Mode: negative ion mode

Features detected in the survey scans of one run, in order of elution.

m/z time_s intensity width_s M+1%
741.517 1056 3.0e1 3 -
974.682 1056 2.1e1 4 -
955.703 1057 5.1e1 15 -
860.619 1057 5.0e1 4 -
905.682 1057 3.5e1 3 -
1006.724 1057 3.4e1 9 -
911.690 1057 3.1e1 4 -
339.199 1057 3.0e1 11 -
965.689 1057 1.9e1 5 -
925.229 1057 2.3e1 4 -
543.432 1057 2.2e1 4 -
486.274 1057 1.8e1 4 -
1037.769 1058 4.7e1 8 -
703.501 1058 3.7e1 4 -
482.339 1058 3.6e1 4 -
643.441 1058 3.5e1 10 -
293.178 1058 2.7e1 5 -
774.581 1058 2.4e1 5 -
1102.763 1058 2.1e1 3 -
742.489 1058 1.9e1 5 -
437.338 1058 5.4e1 5 -
861.612 1058 4.5e1 15 -
847.620 1058 3.6e1 3 -
170.837 1058 2.5e1 5 -
957.711 1059 5.2e1 7 65
485.282 1059 5.0e1 5 -
926.699 1059 3.8e1 5 -
923.682 1059 3.7e1 5 -
1105.795 1059 3.5e1 9 -
777.601 1059 2.6e1 7 -
628.451 1059 1.8e1 6 -
137.893 1059 3.3e1 16 -
781.617 1059 3.1e1 4 -
1050.748 1059 3.0e1 4 -
743.592 1060 5.6e1 6 -
943.699 1060 5.5e1 4 -
799.584 1060 4.0e1 13 -
860.604 1060 3.8e1 6 -
579.450 1060 2.0e1 8 -
920.682 1060 2.1e1 6 -
1087.769 1060 1.5e1 8 -
943.686 1061 5.8e1 9 -
805.605 1061 4.6e1 5 -
656.516 1061 4.1e1 3 -
992.746 1061 3.7e1 6 -
909.674 1061 3.1e1 5 -
1092.788 1061 3.2e1 10 -
1080.783 1061 3.2e1 8 -
932.722 1061 2.6e1 3 -
961.674 1061 2.6e1 5 -
790.601 1061 2.4e1 6 -
264.167 1061 1.8e1 4 -
467.320 1062 6.0e1 6 -
874.669 1062 5.6e1 7 -
795.592 1062 5.5e1 3 64
495.329 1062 4.8e1 4 -
1006.741 1062 3.4e1 3 -
581.433 1062 3.9e1 3 -
712.502 1062 3.4e1 2 -
853.647 1062 2.5e1 3 -
1057.773 1062 2.2e1 4 -
629.457 1063 5.1e1 5 53
452.341 1063 4.5e1 8 -
933.672 1063 3.8e1 4 -
947.679 1063 3.1e1 4 -
1021.753 1063 5.3e1 4 -
656.508 1063 4.5e1 3 -
956.724 1063 4.3e1 3 -
940.695 1063 3.1e1 6 -
925.677 1064 5.3e1 4 -
725.519 1064 3.1e1 6 -
615.440 1064 2.8e1 2 -
1169.817 1064 2.3e1 6 -
912.679 1064 2.3e1 4 -
825.622 1064 1.8e1 3 -
809.595 1064 1.7e1 4 -
978.699 1064 5.7e1 4 -
923.664 1064 5.1e1 4 -
1019.731 1064 4.6e1 4 -
437.340 1064 4.3e1 4 -
944.698 1064 4.2e1 10 -
1020.750 1064 4.0e1 7 -
1006.721 1064 3.7e1 5 -
755.580 1064 3.3e1 9 -
1009.722 1064 2.7e1 3 -
713.183 1064 2.2e1 10 -
200.855 1065 5.0e1 6 -
466.336 1065 4.8e1 3 -
817.553 1065 4.4e1 5 -
937.664 1065 3.4e1 6 -
1091.777 1065 3.3e1 5 -
744.605 1065 3.2e1 4 -
236.816 1065 2.9e1 9 -
601.436 1065 1.9e1 3 -
600.446 1065 1.8e1 4 -
713.504 1065 5.9e1 3 -
890.689 1065 5.5e1 4 -
1079.778 1065 4.5e1 5 -
957.729 1065 4.2e1 2 -
798.609 1065 2.5e1 7 -
